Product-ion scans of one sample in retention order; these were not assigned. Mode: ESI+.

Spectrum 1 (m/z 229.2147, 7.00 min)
229.2128|1.00, 97.1039|0.05, 89.0618|0.05, 109.1013|0.05, 81.0687|0.04, 103.0732|0.04, 173.1142|0.04, 167.1381|0.04, 211.1405|0.04, 83.0897|0.03, 183.1715|0.03, 91.0519|0.03, 177.1577|0.03, 187.1623|0.03

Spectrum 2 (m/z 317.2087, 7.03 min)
317.2065|1.00, 149.0588|0.31, 150.0589|0.08, 112.0900|0.05, 299.1493|0.04, 105.0325|0.03, 133.0414|0.03, 171.0974|0.02, 299.1908|0.02, 167.1422|0.02, 255.1832|0.02, 137.1257|0.02, 272.2124|0.02, 129.0733|0.02

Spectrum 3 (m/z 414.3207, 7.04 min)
130.0503|1.00, 148.0594|0.98, 412.2993|0.31, 287.2063|0.16, 267.2622|0.16, 399.3294|0.15, 395.2820|0.15, 121.1042|0.12, 227.1271|0.12, 103.0552|0.12, 396.2990|0.12, 399.2836|0.12, 268.2736|0.11, 294.2076|0.11

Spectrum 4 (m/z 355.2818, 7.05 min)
353.2635|1.00, 245.2269|0.48, 263.2327|0.47, 337.2604|0.41, 246.2338|0.34, 95.0844|0.32, 279.2366|0.31, 93.0699|0.25, 263.2099|0.25, 125.0974|0.24, 339.2862|0.22, 109.1033|0.22, 123.0836|0.21, 245.1343|0.21

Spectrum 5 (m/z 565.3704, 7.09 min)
565.3698|1.00, 563.3417|0.13, 563.2972|0.08, 353.2632|0.07, 337.2742|0.07, 547.3868|0.07, 269.2071|0.06, 279.2275|0.06, 233.0880|0.06, 253.1460|0.05, 267.1234|0.05, 245.2288|0.05, 449.2439|0.05, 256.2583|0.05

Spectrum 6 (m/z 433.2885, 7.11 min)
433.2904|1.00, 431.3096|0.48, 317.2047|0.11, 153.0506|0.08, 415.3152|0.05, 109.1003|0.04, 413.3069|0.03, 227.0685|0.03, 277.2122|0.03, 247.2410|0.03, 96.0654|0.03, 313.2274|0.03, 415.2656|0.03, 99.0788|0.02

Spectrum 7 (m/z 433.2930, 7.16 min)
433.2888|1.00, 431.3094|0.48, 317.2066|0.14, 431.2518|0.05, 417.3312|0.03, 335.1902|0.03, 135.1198|0.03, 319.2133|0.03, 415.3140|0.03, 181.0868|0.02, 298.2427|0.02, 157.0669|0.02, 417.2141|0.02, 107.0846|0.02

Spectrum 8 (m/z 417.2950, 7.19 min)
417.2980|1.00, 399.3283|0.65, 399.2383|0.28, 400.3353|0.27, 287.1975|0.19, 415.3262|0.19, 400.2977|0.18, 399.2793|0.16, 189.1177|0.15, 291.1952|0.15, 141.1170|0.14, 128.0250|0.14, 275.1852|0.13, 219.2120|0.13

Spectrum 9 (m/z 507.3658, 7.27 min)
507.3589|1.00, 229.1432|0.80, 505.3537|0.59, 491.3716|0.27, 321.2721|0.24, 211.1343|0.19, 109.1010|0.16, 377.2692|0.16, 153.1178|0.12, 378.2644|0.12, 193.1206|0.11, 230.1470|0.11, 263.2407|0.11, 297.2366|0.11

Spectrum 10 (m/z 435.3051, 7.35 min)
435.3058|1.00, 319.2241|0.20, 433.2861|0.15, 173.1107|0.12, 245.2301|0.09, 419.3438|0.08, 95.0795|0.08, 320.2216|0.07, 418.3250|0.07, 402.3464|0.06, 155.0780|0.06, 99.0782|0.06, 263.2389|0.05, 159.1254|0.05

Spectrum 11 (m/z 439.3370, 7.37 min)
421.3279|1.00, 279.2372|0.37, 251.2366|0.32, 439.3425|0.31, 419.3563|0.30, 437.3339|0.22, 437.2594|0.22, 165.1283|0.20, 403.3119|0.20, 422.3351|0.19, 123.1189|0.18, 173.1222|0.18, 182.1544|0.17, 423.3161|0.17

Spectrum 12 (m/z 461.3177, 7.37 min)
461.3159|1.00, 107.0827|0.09, 241.1974|0.09, 137.1428|0.08, 458.3776|0.08, 111.0773|0.08, 121.0953|0.08, 299.0728|0.07, 343.3042|0.07, 303.2193|0.07, 361.2987|0.07, 305.2897|0.07, 149.0572|0.06, 293.2831|0.06

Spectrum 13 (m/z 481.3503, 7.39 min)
481.3515|1.00, 189.1091|0.23, 479.3326|0.19, 227.1217|0.13, 479.2390|0.11, 167.0596|0.11, 478.3582|0.10, 185.1158|0.10, 261.2227|0.09, 125.0966|0.08, 463.3354|0.08, 277.2181|0.07, 168.1399|0.07, 183.0998|0.06

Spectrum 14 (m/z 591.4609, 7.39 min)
277.2157|1.00, 279.2254|0.86, 295.2217|0.78, 183.1391|0.66, 297.2392|0.52, 251.2357|0.32, 591.4607|0.27, 189.1116|0.27, 280.2326|0.24, 298.2443|0.23, 296.2228|0.22, 278.2160|0.22, 589.3736|0.18, 589.5192|0.17

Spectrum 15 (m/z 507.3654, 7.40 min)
507.3633|1.00, 505.3449|0.41, 229.1489|0.24, 279.2256|0.18, 109.1038|0.15, 227.1241|0.13, 247.1314|0.11, 491.2973|0.11, 335.2428|0.11, 293.2091|0.10, 415.3079|0.10, 129.0551|0.10, 490.2642|0.10, 79.0568|0.10

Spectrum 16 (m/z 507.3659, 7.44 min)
507.3656|1.00, 505.3165|0.21, 173.1209|0.17, 229.1401|0.14, 505.3543|0.13, 121.1028|0.13, 209.1138|0.12, 81.0690|0.11, 443.3556|0.10, 331.2282|0.10, 293.2155|0.10, 491.3773|0.10, 338.2431|0.09, 243.1170|0.09

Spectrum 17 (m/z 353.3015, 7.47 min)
335.2970|1.00, 351.2115|0.31, 336.2939|0.28, 279.2382|0.23, 245.2245|0.23, 331.3035|0.23, 353.3010|0.22, 307.2910|0.18, 152.1336|0.16, 263.2272|0.15, 91.0530|0.14, 279.1677|0.13, 217.1589|0.13, 109.1005|0.12

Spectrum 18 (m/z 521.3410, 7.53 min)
377.2650|1.00, 521.3431|0.22, 378.2693|0.19, 519.3641|0.10, 378.2178|0.06, 377.1625|0.04, 295.2390|0.04, 349.2339|0.03, 229.1460|0.03, 379.2719|0.02, 519.4203|0.02, 224.2096|0.02, 503.3796|0.02, 505.3565|0.02

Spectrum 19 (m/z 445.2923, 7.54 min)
301.2116|1.00, 302.2167|0.21, 443.3249|0.13, 425.3319|0.10, 427.3568|0.08, 331.2213|0.07, 443.2613|0.07, 319.2194|0.06, 302.2496|0.06, 315.0988|0.05, 198.1522|0.05, 428.3683|0.05, 389.1675|0.05, 297.2338|0.04

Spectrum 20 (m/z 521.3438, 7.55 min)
377.2645|1.00, 521.3406|0.24, 378.2663|0.24, 519.3710|0.09, 519.2996|0.04, 379.2727|0.04, 377.1718|0.04, 504.3828|0.03, 503.3486|0.02, 239.1302|0.02, 505.3695|0.02, 293.2095|0.02, 353.2831|0.02, 519.2634|0.02

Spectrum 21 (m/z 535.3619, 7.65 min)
535.3603|1.00, 533.3557|0.41, 255.1551|0.10, 197.0709|0.09, 377.2645|0.06, 355.0826|0.06, 229.1532|0.05, 314.2790|0.05, 110.1041|0.05, 340.2919|0.05, 261.2013|0.05, 105.0683|0.05, 153.0380|0.04, 226.0378|0.04

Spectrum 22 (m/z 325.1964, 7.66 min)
325.1965|1.00, 323.2570|0.11, 323.2993|0.09, 109.1012|0.07, 149.1350|0.06, 249.1497|0.06, 291.2400|0.06, 81.0333|0.06, 245.2200|0.06, 83.0833|0.05, 203.1854|0.05, 219.2013|0.05, 95.0857|0.05, 199.1629|0.05

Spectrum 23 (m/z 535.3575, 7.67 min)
535.3560|1.00, 533.3801|0.31, 197.0770|0.15, 253.1092|0.11, 532.3933|0.11, 533.2812|0.10, 339.3010|0.08, 281.1391|0.07, 239.0791|0.06, 517.3320|0.06, 306.2013|0.06, 229.1385|0.05, 325.2362|0.04, 377.2540|0.04

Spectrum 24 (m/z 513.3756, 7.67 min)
339.2895|1.00, 213.1112|0.73, 231.1233|0.67, 495.3723|0.45, 511.2975|0.22, 496.3754|0.22, 214.1136|0.22, 184.1289|0.18, 175.0924|0.15, 340.2838|0.14, 111.0736|0.13, 494.3553|0.12, 511.3550|0.11, 135.1189|0.10

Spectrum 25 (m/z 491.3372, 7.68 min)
491.3367|1.00, 213.1512|0.12, 319.2205|0.10, 321.2725|0.07, 211.0974|0.05, 275.2018|0.04, 307.2331|0.04, 489.3298|0.03, 127.1074|0.03, 472.3510|0.03, 98.0465|0.03, 208.1212|0.03, 375.2817|0.03, 153.0975|0.03

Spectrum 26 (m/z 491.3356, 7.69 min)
491.3316|1.00, 213.1536|0.15, 207.0997|0.13, 213.1347|0.12, 321.2857|0.09, 489.3240|0.09, 319.2124|0.08, 489.3562|0.08, 323.2419|0.07, 183.1320|0.06, 295.2292|0.06, 281.2320|0.06, 263.2403|0.05, 249.1511|0.05

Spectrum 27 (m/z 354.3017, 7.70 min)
354.2976|1.00, 263.2349|0.22, 189.1629|0.20, 245.2306|0.19, 121.0937|0.19, 123.1068|0.16, 280.2722|0.16, 111.1174|0.15, 263.2030|0.15, 161.1323|0.15, 317.2531|0.15, 265.2446|0.14, 182.1963|0.14, 246.2364|0.14

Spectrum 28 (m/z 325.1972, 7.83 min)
325.1956|1.00, 265.2520|0.22, 283.2610|0.19, 167.1426|0.08, 247.2478|0.07, 149.1345|0.06, 139.1201|0.06, 93.0693|0.05, 126.1025|0.05, 195.1710|0.05, 305.1739|0.05, 265.2169|0.05, 107.0760|0.04, 129.0623|0.04

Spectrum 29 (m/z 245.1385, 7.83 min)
245.1347|1.00, 124.0872|0.34, 189.1096|0.20, 97.1003|0.14, 125.0868|0.13, 190.1171|0.13, 171.1017|0.12, 137.1379|0.11, 105.0635|0.11, 189.1559|0.10, 101.0575|0.07, 128.1401|0.03

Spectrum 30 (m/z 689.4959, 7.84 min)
689.4897|1.00, 687.4724|0.21, 337.1042|0.17, 686.4700|0.09, 391.2390|0.06, 335.2057|0.03, 338.2766|0.03, 375.2497|0.03, 373.2537|0.02, 686.5568|0.02, 333.2004|0.02, 275.1891|0.02, 277.2095|0.02, 337.2663|0.02

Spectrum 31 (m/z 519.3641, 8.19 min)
519.3699|1.00, 337.1101|0.13, 217.1438|0.10, 185.1244|0.10, 427.2844|0.10, 184.1473|0.09, 240.1086|0.09, 175.1111|0.09, 275.2030|0.09, 340.2855|0.08, 233.1795|0.07, 252.2099|0.07, 345.2861|0.07, 204.1347|0.07

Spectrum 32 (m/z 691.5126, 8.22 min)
691.5103|1.00, 689.4940|0.61, 688.4909|0.07, 337.1041|0.07, 175.1347|0.06, 393.2498|0.05, 365.1362|0.04, 176.1306|0.04, 395.2660|0.04, 339.2818|0.03, 409.2840|0.03, 335.2139|0.03, 393.3098|0.03, 179.0601|0.03

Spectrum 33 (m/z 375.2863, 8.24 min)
149.0420|1.00, 373.2462|0.89, 248.2449|0.67, 202.8945|0.50, 373.1382|0.50, 195.0522|0.38, 107.9130|0.29

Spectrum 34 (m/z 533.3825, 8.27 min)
533.3798|1.00, 195.0970|0.14, 512.4103|0.06, 531.3976|0.04, 251.1223|0.04, 446.3833|0.04, 251.1655|0.03, 232.1483|0.03, 340.2500|0.03, 95.0738|0.03, 110.0930|0.03, 435.2961|0.03, 299.3175|0.03, 362.3367|0.03

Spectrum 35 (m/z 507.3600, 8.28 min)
507.3563|1.00, 277.1971|0.24, 505.3898|0.23, 251.1171|0.19, 505.3438|0.19, 145.0902|0.14, 230.1659|0.13, 310.2117|0.13, 337.2107|0.13, 491.3919|0.12, 313.2422|0.12, 191.1074|0.12, 339.2797|0.11, 153.1196|0.11

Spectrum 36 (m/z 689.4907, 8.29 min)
689.4914|1.00, 687.4785|0.17, 337.0960|0.09, 686.4601|0.07, 229.1327|0.06, 277.2153|0.06, 325.1878|0.04, 351.2119|0.04, 393.2690|0.04, 208.1667|0.04, 338.2740|0.03, 421.1562|0.03, 338.0993|0.03, 311.2576|0.03

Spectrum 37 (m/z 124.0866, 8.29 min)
124.0879|1.00, 115.9640|0.05

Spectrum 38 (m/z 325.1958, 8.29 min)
325.1965|1.00, 97.1036|0.12, 283.2501|0.08, 265.2536|0.07, 307.2599|0.06, 199.1332|0.06, 151.0708|0.06, 179.0466|0.05, 245.2190|0.04, 214.1846|0.04, 286.2791|0.04, 123.1050|0.03, 322.8438|0.03, 300.7496|0.02

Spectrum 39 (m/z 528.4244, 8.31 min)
339.2857|1.00, 229.1411|0.95, 493.3904|0.92, 494.3829|0.50, 109.1033|0.29, 230.1389|0.22, 135.1129|0.15, 340.2879|0.15, 245.1297|0.13, 173.1177|0.11, 155.1073|0.10, 161.1058|0.10, 525.4247|0.10, 340.2718|0.09

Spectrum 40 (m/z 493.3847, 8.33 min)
493.3858|1.00, 109.0989|0.12, 475.3906|0.10, 491.3783|0.09, 475.3614|0.08, 490.3591|0.05, 401.3425|0.04, 490.3999|0.03, 173.1124|0.03, 383.3386|0.03, 385.2556|0.03, 194.1118|0.02, 297.2489|0.02, 97.0985|0.02

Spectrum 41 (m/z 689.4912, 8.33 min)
689.4894|1.00, 687.4766|0.29, 686.4736|0.11, 393.2484|0.10, 687.3929|0.08, 333.2155|0.07, 351.2054|0.07, 686.4180|0.06, 352.2290|0.06, 223.0275|0.05, 123.1061|0.05, 394.2642|0.05, 549.3293|0.05, 184.1839|0.04

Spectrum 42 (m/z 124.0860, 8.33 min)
124.0853|1.00, 107.0609|0.16, 114.0326|0.04

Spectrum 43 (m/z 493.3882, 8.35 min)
475.3770|1.00, 491.3798|0.72, 224.2000|0.45, 350.3461|0.39, 353.2623|0.39, 476.3847|0.34, 215.1716|0.34, 311.2199|0.34, 125.1302|0.33, 176.0835|0.33, 169.1277|0.31, 109.1116|0.30, 208.1315|0.29, 321.2539|0.29

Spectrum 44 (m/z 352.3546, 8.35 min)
352.3567|1.00, 226.2127|0.09, 333.3047|0.08, 170.1551|0.08, 212.2000|0.08, 102.0545|0.07, 283.2515|0.07, 240.2258|0.07, 312.3199|0.06, 181.1528|0.06, 177.1630|0.05, 349.2899|0.04, 175.1432|0.02

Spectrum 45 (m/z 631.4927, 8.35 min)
613.4714|1.00, 615.4964|0.77, 629.4720|0.75, 631.4890|0.71, 351.2448|0.50, 614.4769|0.45, 277.2173|0.44, 337.2634|0.40, 629.4036|0.38, 275.1859|0.34, 91.0527|0.32, 279.2264|0.32, 353.2605|0.30, 335.2575|0.30

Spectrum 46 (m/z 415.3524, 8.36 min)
413.2492|1.00, 161.0958|0.49, 344.3204|0.45, 398.3515|0.39, 396.3280|0.37, 270.1666|0.35, 355.2910|0.34, 175.1113|0.32, 413.3236|0.32, 413.3661|0.31, 95.0831|0.28, 397.2905|0.24, 247.1714|0.24, 170.9962|0.23

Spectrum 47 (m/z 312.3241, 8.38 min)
312.3239|1.00, 295.2144|0.27, 161.1328|0.21, 293.1726|0.19, 255.2371|0.14, 149.0588|0.13, 293.1127|0.10, 251.1662|0.09, 293.2206|0.08, 125.0719|0.07, 275.1770|0.05, 294.2136|0.04

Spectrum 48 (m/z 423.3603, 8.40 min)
423.3571|1.00, 327.2671|0.67, 339.2624|0.51, 203.1409|0.37, 237.0577|0.31, 219.1669|0.27, 137.0951|0.25, 120.0935|0.25, 119.0783|0.23, 182.1323|0.23, 293.1145|0.22, 421.2970|0.22, 137.1350|0.22, 260.2082|0.22

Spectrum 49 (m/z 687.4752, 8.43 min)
687.4753|1.00, 297.0250|0.13, 685.4749|0.08, 371.0923|0.07, 349.1926|0.06, 315.0345|0.06, 175.1312|0.06, 505.3828|0.06, 266.9980|0.05, 316.0396|0.05, 428.1696|0.05, 557.2853|0.05, 393.2672|0.05, 613.3560|0.04

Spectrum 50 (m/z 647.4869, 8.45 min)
647.4921|1.00, 645.4692|0.36, 337.1040|0.24, 644.4540|0.17, 263.1916|0.15, 292.1930|0.12, 365.2252|0.12, 273.1859|0.11, 233.2297|0.10, 353.2650|0.10, 629.4584|0.10, 173.1137|0.10, 275.2177|0.10, 631.4984|0.09

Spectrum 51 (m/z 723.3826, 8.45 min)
611.2621|1.00, 667.3242|0.85, 721.4539|0.75, 521.2665|0.69, 177.1126|0.67, 555.1577|0.59, 721.4156|0.58, 555.1979|0.56, 667.2801|0.53, 410.3134|0.49, 668.3219|0.49, 283.1731|0.48, 721.5472|0.48, 225.1133|0.47

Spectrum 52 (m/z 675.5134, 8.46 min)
675.5162|1.00, 673.5040|0.59, 365.1312|0.08, 673.4050|0.08, 337.1043|0.06, 672.4988|0.06, 377.2626|0.03, 365.0552|0.03, 377.1988|0.03, 319.2268|0.03, 673.3330|0.03, 321.2328|0.03, 375.2088|0.03, 564.3757|0.03

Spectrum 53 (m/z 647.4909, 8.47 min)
647.4896|1.00, 645.4708|0.52, 365.2333|0.24, 645.3997|0.21, 291.2049|0.20, 263.1957|0.17, 629.4736|0.16, 337.1004|0.15, 644.4695|0.13, 238.1491|0.11, 339.2968|0.10, 275.1683|0.10, 351.2556|0.09, 199.1324|0.09

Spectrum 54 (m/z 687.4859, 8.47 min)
687.4790|1.00, 685.4607|0.18, 393.2679|0.10, 117.0834|0.08, 229.1438|0.07, 252.1849|0.06, 353.2370|0.06, 136.0992|0.06, 407.1989|0.06, 599.3977|0.05, 241.0117|0.05, 651.5247|0.05, 299.2804|0.05, 263.1977|0.05

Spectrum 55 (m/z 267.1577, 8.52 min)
249.1586|1.00, 133.1028|0.50, 147.0899|0.50

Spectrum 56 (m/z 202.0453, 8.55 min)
127.1107|1.00

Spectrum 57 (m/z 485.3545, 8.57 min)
485.3555|1.00, 323.2894|0.35, 483.3366|0.32, 313.2805|0.31, 341.3046|0.31, 201.1455|0.28, 466.3608|0.23, 210.1562|0.23, 483.2970|0.20, 229.0929|0.16, 324.2613|0.16, 189.0905|0.15, 143.1046|0.15, 229.2063|0.14

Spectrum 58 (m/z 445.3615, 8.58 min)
445.3615|1.00, 427.3525|0.48, 171.1134|0.33, 165.0940|0.32, 428.3559|0.15, 217.0954|0.14, 399.3630|0.14, 203.1061|0.13, 185.1035|0.13, 97.0989|0.13, 443.3169|0.13, 302.2166|0.12, 189.1220|0.12, 164.0870|0.10

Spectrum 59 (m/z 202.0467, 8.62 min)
202.0470|1.00, 185.1383|0.13

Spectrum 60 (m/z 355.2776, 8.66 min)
235.1343|1.00, 263.2489|0.89, 245.2232|0.77, 91.0476|0.64, 134.0823|0.64, 93.0709|0.61, 308.2033|0.56, 158.1241|0.53, 280.2290|0.53, 353.2574|0.47, 189.1115|0.44, 279.2383|0.40, 335.1888|0.39, 310.3374|0.17

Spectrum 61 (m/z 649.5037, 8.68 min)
631.4954|1.00, 353.2651|0.81, 337.1046|0.67, 647.4964|0.49, 649.5024|0.41, 279.2248|0.39, 632.4975|0.35, 647.4430|0.31, 354.2628|0.29, 353.2315|0.28, 183.1374|0.26, 251.2304|0.19, 338.1042|0.16, 339.2728|0.14

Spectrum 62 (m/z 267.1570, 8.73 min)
267.1549|1.00, 141.1287|0.17, 97.0820|0.14, 265.1523|0.13, 251.1276|0.12, 223.2073|0.11, 211.1049|0.11, 99.0697|0.09, 249.1507|0.08, 155.1124|0.08, 265.1865|0.05, 264.8625|0.04

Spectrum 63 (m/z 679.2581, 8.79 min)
365.1311|1.00, 676.5157|0.59, 663.4451|0.29, 337.1014|0.29, 675.5159|0.21, 495.2519|0.19, 366.1408|0.18, 677.5257|0.17, 551.3316|0.13, 677.4474|0.11, 664.4691|0.10, 664.4389|0.10, 607.3905|0.08, 338.1109|0.07

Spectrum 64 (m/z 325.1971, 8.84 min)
325.1995|1.00, 211.1006|0.05, 156.0204|0.04, 323.3001|0.03, 309.2093|0.03, 323.2254|0.03

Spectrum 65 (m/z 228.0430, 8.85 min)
228.0438|1.00, 209.1552|0.42, 164.1453|0.18, 155.0953|0.15, 127.0741|0.11, 127.1020|0.11, 184.1219|0.09, 166.0453|0.08

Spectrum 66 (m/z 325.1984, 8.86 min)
325.1997|1.00, 323.1792|0.15, 266.0957|0.08, 203.1818|0.07, 211.0648|0.06

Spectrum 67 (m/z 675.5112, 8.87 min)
673.4988|1.00, 675.5168|0.99, 365.1304|0.27, 337.1023|0.18, 672.4899|0.11, 672.4532|0.10, 673.3684|0.08, 337.2693|0.06, 587.4621|0.06, 672.3950|0.05, 209.0900|0.05, 335.2042|0.04, 355.2568|0.04, 175.1300|0.04

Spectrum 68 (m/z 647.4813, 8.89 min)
647.4783|1.00, 337.1014|0.26, 339.2872|0.18, 645.4742|0.16, 644.4725|0.07, 391.2336|0.07, 633.4999|0.06, 133.0717|0.05, 293.2316|0.05, 630.6031|0.05, 279.2216|0.05, 293.2146|0.05, 353.2729|0.05, 201.1580|0.04

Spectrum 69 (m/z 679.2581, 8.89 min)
365.1351|1.00, 337.0982|0.61, 676.5322|0.25, 366.1357|0.23, 338.1108|0.17, 366.1630|0.16, 677.5316|0.16, 675.5340|0.15, 366.0971|0.12, 676.4314|0.12, 607.3898|0.07, 165.1309|0.06, 552.3256|0.06, 663.4589|0.06

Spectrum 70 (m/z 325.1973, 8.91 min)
325.1986|1.00, 323.1844|0.11, 309.2001|0.10, 177.1316|0.08, 291.2026|0.06, 217.8741|0.06, 305.1901|0.06, 323.2192|0.05

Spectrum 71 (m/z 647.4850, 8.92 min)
647.4756|1.00, 337.1026|0.27, 645.4624|0.24, 365.2291|0.10, 393.2653|0.08, 645.5563|0.06, 339.2913|0.06, 631.4743|0.05, 279.2345|0.05, 353.2653|0.05, 264.2735|0.05, 633.5484|0.04, 458.2784|0.04, 364.2573|0.04

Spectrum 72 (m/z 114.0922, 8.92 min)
114.0900|1.00, 113.0660|0.23

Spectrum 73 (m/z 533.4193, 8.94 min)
533.4194|1.00, 531.3870|0.16, 163.1127|0.09, 123.1164|0.09, 531.3421|0.09, 264.1842|0.08, 294.2479|0.08, 278.1707|0.08, 173.1173|0.08, 99.0805|0.07, 247.2530|0.07, 249.0894|0.07, 125.1291|0.07, 175.1314|0.07

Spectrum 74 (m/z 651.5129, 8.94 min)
337.1023|1.00, 338.1072|0.15, 648.4899|0.14, 339.2839|0.14, 649.4877|0.13, 355.2875|0.10, 353.2647|0.08, 631.4793|0.05, 633.5172|0.05, 649.4304|0.05, 95.0879|0.05, 615.5097|0.05, 279.2351|0.05, 183.1373|0.04

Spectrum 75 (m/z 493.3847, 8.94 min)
493.3824|1.00, 210.1904|0.28, 321.2672|0.27, 109.1021|0.25, 476.3738|0.20, 121.1028|0.18, 258.2046|0.18, 265.2437|0.17, 491.3698|0.17, 337.2875|0.17, 230.2474|0.16, 285.2414|0.15, 213.1431|0.14, 228.2014|0.14

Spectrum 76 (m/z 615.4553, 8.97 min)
333.2133|1.00, 598.4830|0.72, 321.2370|0.66, 295.2294|0.52, 597.4619|0.52, 263.1672|0.51, 339.2766|0.51, 398.3757|0.48, 195.0970|0.44, 613.4478|0.44, 181.1199|0.42, 375.3688|0.42, 399.1797|0.42, 426.3473|0.42

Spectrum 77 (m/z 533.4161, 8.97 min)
533.4232|1.00, 109.1071|0.32, 265.2161|0.22, 273.0824|0.20, 531.4408|0.20, 108.0712|0.19, 531.3809|0.17, 230.1447|0.16, 530.3845|0.16, 308.2267|0.15, 277.1969|0.15, 234.1911|0.14, 187.1454|0.14, 213.1127|0.13

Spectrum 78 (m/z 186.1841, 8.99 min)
186.1868|1.00, 128.1029|0.14, 181.9866|0.11, 179.9635|0.09, 116.1197|0.04

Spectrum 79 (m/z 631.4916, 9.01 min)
631.4879|1.00, 339.2909|0.30, 294.2180|0.23, 615.4897|0.23, 149.0934|0.18, 337.0976|0.17, 629.4376|0.17, 99.0836|0.16, 293.2223|0.16, 628.4677|0.14, 616.4952|0.13, 177.1236|0.11, 180.1155|0.11, 444.3453|0.11

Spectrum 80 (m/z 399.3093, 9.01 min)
399.3082|1.00, 197.1149|0.24, 361.0657|0.16, 383.1737|0.16, 163.0565|0.14, 311.3005|0.13, 229.1480|0.12

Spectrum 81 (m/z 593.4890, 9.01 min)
593.4959|1.00, 293.2061|0.91, 211.1354|0.77, 591.4974|0.77, 590.4673|0.69, 334.2082|0.58, 575.5405|0.36, 311.2248|0.36, 308.0681|0.35, 212.1381|0.34, 309.2437|0.34, 105.0780|0.32, 155.1067|0.31, 173.1250|0.29

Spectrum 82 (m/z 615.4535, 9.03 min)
615.4591|1.00, 333.2013|0.43, 337.2738|0.14, 334.2055|0.13, 333.1608|0.10, 355.2844|0.07, 339.2855|0.05, 321.2695|0.05, 295.2210|0.05, 203.1265|0.05, 578.4469|0.05, 321.2442|0.04, 142.1189|0.04, 310.2820|0.04

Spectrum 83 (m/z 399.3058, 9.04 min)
300.1924|1.00, 197.1021|0.97, 397.3075|0.90, 199.0561|0.59, 257.1570|0.56

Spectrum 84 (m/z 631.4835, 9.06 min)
631.4815|1.00, 629.4846|0.45, 629.4341|0.34, 339.2843|0.31, 353.2666|0.23, 337.2597|0.20, 339.2413|0.20, 247.2011|0.18, 628.4643|0.18, 337.2879|0.17, 283.0293|0.16, 277.2328|0.16, 337.0964|0.15, 615.5005|0.14

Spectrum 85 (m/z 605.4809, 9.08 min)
605.4760|1.00, 365.1279|0.21, 603.4637|0.14, 603.4418|0.14, 587.4786|0.13, 276.2093|0.13, 189.1513|0.08, 551.4884|0.07, 602.5211|0.07, 295.2439|0.07, 289.2130|0.07, 286.2405|0.07, 264.2014|0.06, 234.1529|0.06

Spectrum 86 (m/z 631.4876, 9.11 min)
631.4854|1.00, 629.4790|0.09, 339.2666|0.09, 293.1988|0.08, 629.3671|0.08, 629.4460|0.07, 337.0964|0.07, 285.1668|0.06, 628.5677|0.06, 139.1098|0.06, 279.1452|0.05, 311.2689|0.05, 576.4660|0.05, 227.1256|0.05

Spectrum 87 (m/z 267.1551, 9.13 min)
233.1987|1.00, 195.1979|0.80, 249.1423|0.71, 142.1141|0.67, 155.1103|0.67, 212.9857|0.66, 251.0939|0.63

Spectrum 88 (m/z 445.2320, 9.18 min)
445.2254|1.00, 443.3321|0.21, 315.0938|0.21, 333.1122|0.20, 165.1621|0.19, 443.3058|0.19, 327.2129|0.15, 259.0250|0.14, 128.0609|0.14, 175.1205|0.14, 222.1844|0.14, 343.1601|0.13, 149.0136|0.12, 233.0733|0.11

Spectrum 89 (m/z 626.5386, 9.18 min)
573.4892|1.00, 339.2471|0.87, 591.4880|0.72, 623.5206|0.71, 309.2467|0.68, 339.2794|0.67, 297.2831|0.65, 325.2366|0.61, 193.1510|0.55, 142.1161|0.54, 311.1722|0.54, 335.2459|0.54, 275.1544|0.53, 590.4774|0.51

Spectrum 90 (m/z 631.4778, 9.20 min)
629.4736|1.00, 319.2179|0.07, 339.2860|0.06, 137.1293|0.05, 615.4712|0.05, 293.2138|0.04, 337.1077|0.04, 298.2451|0.04, 400.2868|0.04, 629.3415|0.04, 226.0523|0.04, 347.2022|0.04, 576.4777|0.04, 300.9625|0.04

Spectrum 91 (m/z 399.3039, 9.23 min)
399.3057|1.00, 247.1924|0.17, 226.1813|0.13, 323.1665|0.11, 301.1979|0.11, 121.0698|0.09, 363.2098|0.08, 299.1580|0.08, 397.2719|0.05, 304.9857|0.04

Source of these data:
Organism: Homo sapiens
Instrument: maXis
Study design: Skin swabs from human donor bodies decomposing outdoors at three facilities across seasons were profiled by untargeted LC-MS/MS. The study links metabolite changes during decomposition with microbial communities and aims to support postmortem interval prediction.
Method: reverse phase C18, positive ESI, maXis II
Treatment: decomposition of donor body outdoors
Clinical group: deceased
Material: skin swab
Extract: 80% methanol
Project: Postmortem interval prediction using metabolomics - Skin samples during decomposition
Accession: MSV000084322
